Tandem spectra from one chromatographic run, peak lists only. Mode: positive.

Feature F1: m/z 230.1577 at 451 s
very strong (over 70%): 163.0313 181.0416. strong (30 to 70%): 119.0029 145.0207 207.0569. medium (10 to 30%): 100.9929 113.0383 126.0469 137.0147 139.0544 148.0596 161.0170 189.0466 225.0686. weak (up to 10%): 105.0327 117.0414 143.0059 155.0224 167.0245 197.0141.

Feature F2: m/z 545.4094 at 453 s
very strong (over 70%): 545.4096. weak (up to 10%): 487.3694 503.3349 543.3937.

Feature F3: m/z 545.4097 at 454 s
very strong (over 70%): 545.4092. weak (up to 10%): 487.3717 503.3322 543.3934.

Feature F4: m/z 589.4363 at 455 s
very strong (over 70%): 589.4363. weak (up to 10%): 409.3505 410.3568 531.3953 547.3632 587.4197.

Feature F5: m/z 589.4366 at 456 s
very strong (over 70%): 589.4368. weak (up to 10%): 409.3529 547.3613 587.4227.

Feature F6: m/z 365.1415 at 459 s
very strong (over 70%): 365.1420. medium (10 to 30%): 207.0583 317.1813 335.1947 362.7384. weak (up to 10%): 163.0326 189.0439 233.0746 251.0842 277.1006 321.1272.

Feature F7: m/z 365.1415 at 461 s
very strong (over 70%): 365.1420. medium (10 to 30%): 335.1946. weak (up to 10%): 177.0077 227.0616 233.0810 263.0918 277.0956 303.1868 309.2872 317.1800 318.1860 347.3488.

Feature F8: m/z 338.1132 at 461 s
very strong (over 70%): 338.1137. strong (30 to 70%): 207.0594. medium (10 to 30%): 251.0810 321.1328 336.1918.

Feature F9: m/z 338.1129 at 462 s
very strong (over 70%): 98.9772 338.1142. strong (30 to 70%): 159.0014 177.0124. medium (10 to 30%): 81.0696 116.9873 131.0869 133.1033 135.0004 145.1046.

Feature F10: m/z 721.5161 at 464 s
very strong (over 70%): 721.5163. weak (up to 10%): 719.4540 719.4911.

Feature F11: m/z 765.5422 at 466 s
very strong (over 70%): 765.5428. weak (up to 10%): 337.1066 451.2784 762.5436 763.4470 763.5315.

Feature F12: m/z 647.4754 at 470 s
very strong (over 70%): 647.4771. strong (30 to 70%): 337.1093. weak (up to 10%): 338.1114 644.4608 645.4495 645.9266.

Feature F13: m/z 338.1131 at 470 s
very strong (over 70%): 98.9766 338.1117. strong (30 to 70%): 116.9876 134.9978 158.9985 159.1189 177.0098. medium (10 to 30%): 81.0726 91.0546 145.1027 199.1541.

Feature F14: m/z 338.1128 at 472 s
very strong (over 70%): 338.1130. strong (30 to 70%): 98.9761 116.9853 158.9974. medium (10 to 30%): 121.1023 129.0709 134.9972 145.1060 173.1349 177.0099 219.0177 311.1993.

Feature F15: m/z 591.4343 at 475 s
very strong (over 70%): 411.3680 589.4365. strong (30 to 70%): 412.3709. weak (up to 10%): 413.3759 429.3772 591.4432.

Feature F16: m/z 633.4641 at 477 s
very strong (over 70%): 633.4630. weak (up to 10%): 89.0603 121.0669 133.0862 165.0960 289.2558 321.2486 333.2826 335.2211 337.1100 338.1053 353.2691 411.3686 412.3785 567.2882 616.4795 630.3433 630.4388 630.7329 631.0742 631.4258 631.9323.

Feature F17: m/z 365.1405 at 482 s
very strong (over 70%): 365.1412. strong (30 to 70%): 337.2094. medium (10 to 30%): 319.1987 338.2154. weak (up to 10%): 243.1044 320.1965 337.1712 355.2205 363.2249 363.3767.

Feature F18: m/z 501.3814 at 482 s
very strong (over 70%): 501.3817. weak (up to 10%): 337.2138 339.2259 357.2373 498.2772 499.3531.

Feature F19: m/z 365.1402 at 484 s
very strong (over 70%): 365.1406. medium (10 to 30%): 337.2090. weak (up to 10%): 105.0365 243.1031 319.1951 338.2134 339.2283 355.2168 363.3824.

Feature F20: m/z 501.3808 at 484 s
very strong (over 70%): 501.3815. weak (up to 10%): 321.2115 339.2249 357.2393 499.3485.

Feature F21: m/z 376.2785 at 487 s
very strong (over 70%): 339.2242. medium (10 to 30%): 112.0304 131.0045 149.0131 167.0258 223.0532 321.2127 340.2292 357.2358. weak (up to 10%): 95.0862 121.1020 135.1209 149.0618 150.0634 207.1260 244.1544 339.2930 358.2393.

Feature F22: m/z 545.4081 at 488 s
very strong (over 70%): 545.4077. weak (up to 10%): 109.1028 121.0671 233.0798 233.1207 337.1102 338.1122 357.2339 365.7236 397.2859 542.4128 542.6736 543.0165 543.3496 543.3880 543.4683.

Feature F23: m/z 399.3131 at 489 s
very strong (over 70%): 399.3132. medium (10 to 30%): 311.2952 397.2959. weak (up to 10%): 119.0878 147.1196 312.3040 337.1097 339.2238 396.3641.

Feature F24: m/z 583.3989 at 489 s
very strong (over 70%): 583.4001. weak (up to 10%): 95.0862 180.9940 214.1477 262.9953 264.0030 267.1583 337.1097 366.3387 367.3424 491.3117 527.3557 535.3030 580.3872 580.4691 580.8887 581.3785 581.4087.

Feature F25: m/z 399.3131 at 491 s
very strong (over 70%): 399.3135. medium (10 to 30%): 311.2985 397.2992. weak (up to 10%): 215.0255 337.1081.

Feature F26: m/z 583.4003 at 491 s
very strong (over 70%): 583.4006. weak (up to 10%): 135.1183 180.9929 199.0018 235.0030 237.0579 244.9893 262.9968 264.0027 267.1577 309.2850 317.1921 337.1053 366.3408 527.3593 533.3588 535.2973 580.3821 580.4381 580.8777 581.3837.

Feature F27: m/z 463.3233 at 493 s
very strong (over 70%): 463.3223. strong (30 to 70%): 461.3266. medium (10 to 30%): 165.0900. weak (up to 10%): 205.1239 357.2809 448.2668.

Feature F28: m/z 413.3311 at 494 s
very strong (over 70%): 413.3275. medium (10 to 30%): 355.2681. weak (up to 10%): 147.1164 163.1520 357.2807 393.2092 411.2235 411.3028.

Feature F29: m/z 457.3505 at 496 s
very strong (over 70%): 457.3540. medium (10 to 30%): 455.3463. weak (up to 10%): 107.0888 137.1338 161.1361 175.1499 355.2633 357.2807 402.2597 447.2439 454.3524 454.3991.

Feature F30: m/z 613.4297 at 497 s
very strong (over 70%): 613.4282. medium (10 to 30%): 611.3979 611.9001. weak (up to 10%): 81.0695 133.0881 269.1386 317.1761 337.1089 389.1667 553.3697 561.2441 609.9122 610.3757 610.4142 610.4874 610.7106 610.9194 611.3174.

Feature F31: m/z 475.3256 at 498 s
very strong (over 70%): 475.3290. medium (10 to 30%): 251.0464 307.1113 472.3731 473.3320. weak (up to 10%): 363.1761 472.3266.

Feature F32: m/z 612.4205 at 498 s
very strong (over 70%): 612.4208. medium (10 to 30%): 609.4170. weak (up to 10%): 259.0334 283.2679 315.0944 317.1747 553.3656 561.2599 609.4811 609.8683 609.9220 610.3211 610.4258.

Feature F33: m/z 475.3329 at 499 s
very strong (over 70%): 251.0520 307.1136 363.1761. strong (30 to 70%): 364.1755 472.3069 472.3622 473.3192. medium (10 to 30%): 413.3446.

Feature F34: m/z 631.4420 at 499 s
very strong (over 70%): 631.4448. medium (10 to 30%): 629.4659. weak (up to 10%): 305.1640 319.2312 321.2447 335.2236 505.3023 589.3533 616.4806 628.3503 628.4334 628.8515 628.9047 629.3253 629.9112.

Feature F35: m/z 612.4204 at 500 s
very strong (over 70%): 612.4210. weak (up to 10%): 117.0925 259.0385 267.1582 269.1411 283.2672 313.1656 315.1031 317.1732 331.2171 553.3650 561.2462 608.8966 609.3524 609.4150 609.8721 609.9152 610.4336 610.9092.

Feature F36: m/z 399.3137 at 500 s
very strong (over 70%): 399.3128. medium (10 to 30%): 137.0597. weak (up to 10%): 199.1531 311.2900 337.1086 380.3183 381.3206 397.2985.

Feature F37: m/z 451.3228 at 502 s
very strong (over 70%): 451.3222. medium (10 to 30%): 449.3068. weak (up to 10%): 109.1038 407.3409 449.3799.

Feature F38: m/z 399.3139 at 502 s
very strong (over 70%): 399.3120. medium (10 to 30%): 137.0611. weak (up to 10%): 123.1178 145.1018 177.0955 311.2967 380.3196 397.2955.

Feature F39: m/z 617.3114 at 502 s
very strong (over 70%): 617.3154. strong (30 to 70%): 540.0109 613.9266 614.4352 615.4460. medium (10 to 30%): 259.0376 269.1375 315.1014 317.1743 389.1768 561.2551 613.4291. weak (up to 10%): 167.0675 179.0706 275.0299 316.1041 318.1819 319.1903 331.0917 331.9649 333.1104 337.1080 390.1741 393.9709 413.9766 415.9790 450.2401 455.9850 476.0046 477.9895 543.2365 551.3266 558.0104 562.2539 614.9100 615.7203.

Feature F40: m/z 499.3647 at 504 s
very strong (over 70%): 499.3641. medium (10 to 30%): 497.3871. weak (up to 10%): 95.0858 173.0812 457.3452 483.3509 496.3574 496.4120 497.2830 497.3242.

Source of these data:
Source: Homo sapiens
Mass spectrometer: impact
Run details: material: Urine; method: C18 RP-UHPLC, positive mode, Bruker Maxis Impact
Study: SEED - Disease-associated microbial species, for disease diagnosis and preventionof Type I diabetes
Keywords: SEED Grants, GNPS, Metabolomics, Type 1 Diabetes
